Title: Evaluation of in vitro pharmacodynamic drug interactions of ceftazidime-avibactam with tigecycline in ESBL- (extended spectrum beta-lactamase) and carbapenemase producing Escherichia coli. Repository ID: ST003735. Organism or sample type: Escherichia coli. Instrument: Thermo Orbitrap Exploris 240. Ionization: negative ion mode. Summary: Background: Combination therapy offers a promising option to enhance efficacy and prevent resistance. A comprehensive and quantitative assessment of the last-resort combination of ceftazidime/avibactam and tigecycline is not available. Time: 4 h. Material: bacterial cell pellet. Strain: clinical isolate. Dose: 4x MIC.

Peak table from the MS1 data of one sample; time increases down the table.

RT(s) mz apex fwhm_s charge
640 127.001 4.6e5 5 -
644 156.991 6.4e5 12 -
644 127.001 4.0e5 4 -
645 134.895 2.2e5 4 -
645 61.018 1.9e6 3 -
646 127.001 4.0e5 2 -
647 61.018 1.8e6 4 -
649 330.061 2.4e5 9 1
650 61.018 1.9e6 3 -
650 131.035 3.8e5 12 1
650 127.001 3.5e5 7 -
651 61.018 1.9e6 6 -
652 134.895 3.1e5 3 -
652 61.018 1.9e6 2 -
653 127.001 3.5e5 2 -
653 61.018 2.0e6 7 -
653 73.030 4.1e5 18 -
655 127.001 3.4e5 6 -
655 172.958 2.2e5 33 -
656 410.564 7.4e5 6 2
656 156.991 6.0e5 10 -
657 83.025 3.1e5 15 -
658 73.030 3.9e5 6 -
658 245.114 5.3e5 6 1
658 288.120 1.4e5 8 1
660 61.018 1.9e6 2 -
661 156.991 5.8e5 2 -
661 249.055 3.2e5 7 1
661 132.868 2.5e5 17 -
662 73.030 3.9e5 6 -
663 146.966 2.2e6 5 -
663 61.018 2.0e6 2 -
663 217.003 7.4e5 141 1
663 156.991 5.9e5 7 -
663 278.019 1.2e5 76 -
666 146.966 2.1e6 6 -
667 276.023 3.2e5 78 -
667 89.025 2.8e5 3 -
667 73.030 4.0e5 5 -
670 61.018 2.0e6 7 -
670 65.015 2.0e5 106 1
671 127.001 2.7e5 19 -
671 208.935 1.3e5 73 -
672 156.991 5.4e5 2 -
673 235.954 8.1e4 17 -
674 179.038 1.5e5 45 1
675 61.018 2.2e6 7 -
675 106.041 1.2e5 2 -
675 410.062 9.0e4 11 -
675 73.030 4.2e5 9 -
675 635.142 1.6e5 7 1
675 613.160 1.3e5 5 1
675 347.053 1.3e5 7 -
676 328.059 8.4e5 9 1
676 89.024 4.0e5 16 -
676 344.033 2.5e5 9 1
676 406.003 2.2e5 5 1
676 307.075 2.1e5 6 -
676 697.103 9.3e4 7 1
676 288.066 8.5e4 6 -
677 653.139 3.8e5 5 1
677 272.089 2.1e5 7 1
677 675.121 1.5e5 7 1
677 332.147 1.4e5 5 -
677 187.025 1.2e5 4 -
677 245.114 1.8e6 4 1
677 428.059 3.8e5 9 1
677 61.989 1.4e5 3 -
677 444.033 1.0e5 9 -
677 693.118 9.1e4 5 1
678 309.109 1.2e5 6 -
678 256.130 1.1e5 6 1
679 61.018 2.1e6 4 -
679 167.878 7.6e5 5 -
679 169.877 7.0e5 5 -
679 156.991 5.1e5 12 -
679 160.912 2.6e5 4 -
679 158.912 2.6e5 4 -
679 169.875 2.3e5 5 -
679 171.874 2.3e5 5 -
679 176.844 8.8e4 11 -
680 160.083 5.7e5 4 -
680 179.038 1.4e5 22 -
680 134.047 1.1e5 8 -
681 146.966 1.2e6 3 -
681 245.060 9.1e4 5 -
682 116.929 5.1e5 43 -
682 123.902 1.4e5 186 -
682 61.018 2.0e6 3 -
682 155.002 4.6e5 45 1
684 134.895 1.6e6 15 -
684 133.014 2.9e5 2 -
684 231.024 2.8e5 4 1
684 744.105 1.6e5 8 -
684 73.568 1.2e5 3 -
684 132.900 8.2e4 15 -
684 178.843 7.7e4 39 -
685 136.892 5.1e5 6 -
685 135.895 1.7e5 14 -
686 194.997 3.1e5 4 -
687 662.603 3.5e5 4 1
687 158.939 4.5e5 48 -
687 73.568 3.2e5 4 -
687 306.040 1.8e5 8 1
687 406.002 1.6e5 5 -
687 60.007 8.0e4 4 -
687 601.078 7.7e4 5 -
688 133.052 5.1e5 4 -
688 309.040 8.8e4 8 -
688 735.110 4.0e5 6 2
688 100.934 1.8e5 6 -
688 147.043 1.6e5 3 -
688 814.171 9.3e4 7 -
689 150.059 7.1e5 3 -
689 809.154 4.0e5 6 1
689 133.014 3.5e5 15 -
689 404.554 2.2e5 8 2
689 414.547 2.0e5 8 2
689 831.137 1.4e5 8 1
689 387.226 1.1e5 6 -
689 457.106 1.1e5 6 -
689 145.051 1.1e5 9 -
689 757.092 9.8e4 6 2
690 754.088 1.0e5 4 2
690 765.079 7.4e4 6 2
690 808.118 6.6e5 6 1
690 165.960 2.6e5 7 -
690 746.101 2.6e5 6 2
690 228.049 2.4e5 8 -
690 244.014 8.8e4 8 -
691 128.035 2.2e6 4 1
691 183.971 2.0e6 8 1
691 245.971 1.8e6 8 1
691 315.081 1.5e6 5 1
691 102.056 1.2e6 5 1
691 133.052 9.4e5 4 -
691 320.098 7.0e5 5 1
691 168.028 6.4e5 7 1
691 106.070 5.4e5 4 -
691 250.988 5.0e5 9 -
691 191.020 4.4e5 11 1
691 331.055 3.6e5 5 1
691 201.981 3.6e5 8 1
691 184.971 2.4e5 8 1
691 227.961 2.4e5 8 -
691 100.934 2.2e5 6 -
691 342.080 2.0e5 5 -
691 173.045 2.0e5 8 -
691 246.971 2.0e5 8 1
691 336.072 1.7e5 4 -
691 217.083 1.3e5 6 -
691 181.976 1.2e5 8 -
691 243.977 8.8e4 8 -
692 128.035 1.8e6 6 1
692 187.984 5.1e5 8 -
692 337.063 3.9e5 6 1
692 353.037 2.1e5 5 -
692 205.995 1.4e5 6 -
692 152.060 1.3e5 6 -
692 830.100 1.1e5 6 1
692 325.115 9.9e4 5 -
692 375.019 9.6e4 4 -
692 98.025 5.2e5 8 -
692 218.067 2.4e5 6 -
692 146.023 1.5e5 5 -
692 134.047 1.4e5 70 -
692 359.045 1.3e5 4 -
692 358.054 9.9e4 5 -
692 133.992 8.7e4 18 -
692 364.062 7.7e4 4 -
692 271.094 7.6e4 4 -
693 132.030 3.8e5 2 -
693 245.114 3.6e5 9 1
693 205.035 1.3e5 13 -
693 102.038 1.1e5 10 -
693 73.030 4.5e5 16 -
693 231.024 1.0e5 6 -
694 305.079 4.4e5 4 -
694 163.040 2.7e5 4 1
694 180.991 1.9e5 8 -
694 310.096 1.2e5 4 -
694 321.053 1.0e5 4 -
694 218.942 9.8e4 11 -
694 327.061 9.8e4 5 -
694 91.055 8.5e4 6 -
694 271.991 8.2e4 6 -
694 181.051 7.7e4 6 -
695 165.019 4.0e5 25 -
695 89.024 3.7e5 18 -
695 135.040 3.1e5 4 -
695 311.002 1.1e5 5 -
695 145.983 1.1e5 6 -
695 127.972 7.5e4 6 -
695 138.048 9.4e4 7 -
696 132.030 6.5e5 6 1
696 91.051 3.5e5 8 -
696 235.969 2.7e5 6 -
696 311.051 1.1e5 6 -
696 304.979 1.1e5 12 -
697 295.077 7.0e5 6 -
697 119.017 2.4e5 282 -
697 132.900 9.3e4 14 -
697 61.018 2.1e6 11 -
697 136.892 6.0e5 7 -
697 192.912 1.1e5 17 -
697 317.059 8.0e4 6 -
698 194.906 2.0e6 17 -
698 134.895 1.9e6 14 -
698 155.002 5.5e5 39 -
698 218.047 9.5e4 9 -
698 291.063 8.4e4 6 -
698 188.057 1.2e5 9 -
698 240.029 9.1e4 13 1
699 221.021 5.1e5 9 -
699 73.030 4.4e5 7 -
699 170.046 1.3e5 9 -
700 146.966 4.9e5 3 -
700 195.906 2.9e5 17 -
700 251.985 1.6e5 12 -
704 231.099 1.3e6 6 1
704 146.966 8.4e5 4 -
705 257.078 1.4e6 8 1
705 345.011 8.4e4 7 -
706 98.025 1.3e5 8 -
707 61.018 2.0e6 3 -
707 179.038 1.3e5 16 -
707 210.932 8.2e4 15 -
708 117.019 7.6e5 3 -
708 142.020 1.7e5 107 -
709 156.991 4.8e5 16 -
709 83.025 3.5e5 46 -
710 61.018 1.9e6 3 -
710 146.966 1.7e6 6 -
710 73.030 9.1e5 9 -
710 65.015 1.8e5 27 -
711 119.947 8.3e4 20 -
712 145.051 1.4e5 11 1
713 160.062 8.0e4 7 -
713 61.018 2.0e6 2 -
713 146.966 1.8e6 3 -
714 61.018 2.1e6 3 -
714 117.036 1.3e5 3 -
715 61.018 2.1e6 7 -
715 99.009 4.7e5 4 -
716 117.037 1.4e5 2 -
717 146.966 1.7e6 8 -
717 118.023 1.6e6 5 -
717 236.978 8.7e4 12 -
717 117.001 1.3e5 3 -
718 117.015 1.2e5 6 -
718 221.005 1.1e5 12 -
718 117.017 3.8e5 7 -
718 117.037 2.5e5 8 -
718 117.015 1.6e5 4 -
718 316.966 1.1e5 7 -
719 201.997 9.7e5 7 1
719 119.024 4.7e5 8 1
719 117.022 3.9e5 8 -
720 99.009 1.0e6 6 1
720 257.028 6.5e5 5 1
720 199.023 1.8e5 7 -
720 300.992 1.4e5 6 -
720 216.945 6.3e5 7 1
720 156.991 4.5e5 8 -
720 273.002 1.3e5 6 -
720 294.984 9.5e4 6 -
721 171.007 5.3e5 6 1
721 279.010 1.5e5 6 -
722 61.018 2.1e6 6 -
723 313.931 1.0e5 25 -
723 401.016 4.1e5 8 1
723 229.012 2.6e5 6 -
725 101.024 1.3e6 3 1
725 61.018 2.0e6 2 -
725 347.040 6.5e5 6 1
725 89.024 3.4e5 13 1
725 133.014 1.5e5 4 -
726 155.002 5.4e5 21 -
726 168.991 1.5e5 6 -
726 229.992 1.0e5 6 -
726 227.937 9.6e4 5 -
726 244.940 9.3e4 4 -
727 61.018 2.0e6 4 -
727 628.056 6.5e5 6 1
727 116.929 5.7e5 8 -
727 136.892 4.5e5 8 -
727 158.939 3.5e5 26 -
727 96.970 2.4e5 7 -
727 67.342 2.0e5 4 -
727 636.043 1.3e5 4 1
727 200.950 9.1e4 3 -
727 302.534 6.1e5 5 2
727 644.030 2.2e5 6 1
729 131.035 2.6e5 6 1
729 208.935 2.3e5 26 -
729 106.041 9.2e4 3 -
730 61.018 1.8e6 3 -
730 146.966 1.4e6 3 -
730 313.931 1.0e5 14 -
730 286.912 8.1e4 16 -
731 156.991 4.9e5 11 -
732 243.099 4.2e5 6 1
732 89.024 3.2e5 4 -
732 306.050 3.2e5 7 1
733 117.019 8.4e5 8 -
733 172.958 2.1e5 24 -
733 119.947 9.3e4 13 -
734 61.018 1.9e6 4 -
734 89.024 3.3e5 14 -
734 127.001 1.8e5 106 -
735 278.001 9.0e4 16 -
736 156.991 4.8e5 9 -
736 229.012 1.5e5 7 -
736 196.995 8.5e4 20 -
737 247.094 2.9e5 11 1
737 410.028 1.6e5 10 1
738 250.982 1.3e5 19 -
739 129.019 3.9e5 4 -
740 61.989 9.9e4 3 -
740 232.008 1.3e5 6 -
741 235.954 9.8e4 26 -
741 210.932 9.6e4 26 -
742 73.030 4.3e5 4 -
742 184.955 8.0e4 9 -
742 134.866 7.8e4 12 -
742 562.048 6.1e5 6 1
742 393.542 6.0e5 7 1
742 129.019 6.0e5 7 1
742 766.107 4.6e5 7 1
742 251.004 2.4e5 6 -
742 401.529 2.1e5 7 -
742 788.090 1.6e5 8 1
743 606.074 4.3e5 6 1
743 148.033 3.2e5 6 -
743 132.868 2.7e5 26 -
743 140.918 1.7e5 7 -
743 394.044 1.4e5 8 -
743 404.533 1.1e5 8 -
743 293.051 9.0e4 6 -
743 61.018 2.1e6 12 -
743 273.121 1.0e6 5 1
743 383.548 2.8e5 7 2
743 255.110 1.9e5 6 1
743 134.865 1.5e5 24 -
743 295.102 8.3e4 5 1
744 179.038 1.4e5 31 -
746 78.959 1.9e5 2 -
747 236.953 5.4e5 27 1
747 156.991 4.4e5 6 -
747 246.955 1.4e5 9 -
747 333.003 1.1e5 2 -
747 272.883 8.9e5 3 -
747 195.906 6.8e5 4 1
747 192.912 2.4e5 3 -
747 273.883 1.5e5 3 1
747 350.861 8.5e4 2 -
747 196.902 7.4e4 8 -
748 174.947 4.1e5 2 -
748 245.114 4.1e5 6 1
748 182.997 2.5e5 11 -
748 240.843 2.2e5 4 -
748 227.104 1.5e5 5 1
748 343.092 8.2e4 4 -
749 328.937 1.1e5 7 -
749 220.884 9.1e4 7 -
749 428.857 8.1e4 9 -
750 229.012 2.6e5 7 -
750 207.992 1.3e5 9 -
750 179.885 1.1e5 9 -
750 91.030 7.7e4 70 -
750 176.936 1.8e6 7 -
750 178.885 8.3e5 9 -
750 231.099 4.9e5 5 1
750 194.901 3.9e5 11 -
750 198.893 2.3e5 10 -
750 178.973 2.1e5 16 -
750 329.076 1.3e5 5 -
750 334.880 1.2e5 6 -
751 78.959 1.5e6 11 -
751 197.895 8.8e5 9 1
751 292.924 3.9e5 6 -
751 254.913 2.9e5 11 -
751 213.088 2.3e5 6 1
751 412.883 2.1e5 8 -
751 401.016 1.2e5 12 1
751 330.880 1.1e5 9 -
751 296.820 1.1e5 7 1
751 184.986 1.0e5 19 -
752 174.947 5.7e5 14 -
752 198.918 1.3e5 11 -
752 278.950 8.4e4 7 -
752 314.906 3.5e5 10 -
752 216.929 3.1e5 12 -
752 434.865 9.6e4 12 -
752 314.880 8.7e4 11 -
753 236.903 1.1e5 9 -
753 532.841 7.9e4 9 -
753 184.959 1.2e5 6 -
753 232.903 1.1e5 12 -
753 106.041 8.0e4 6 -
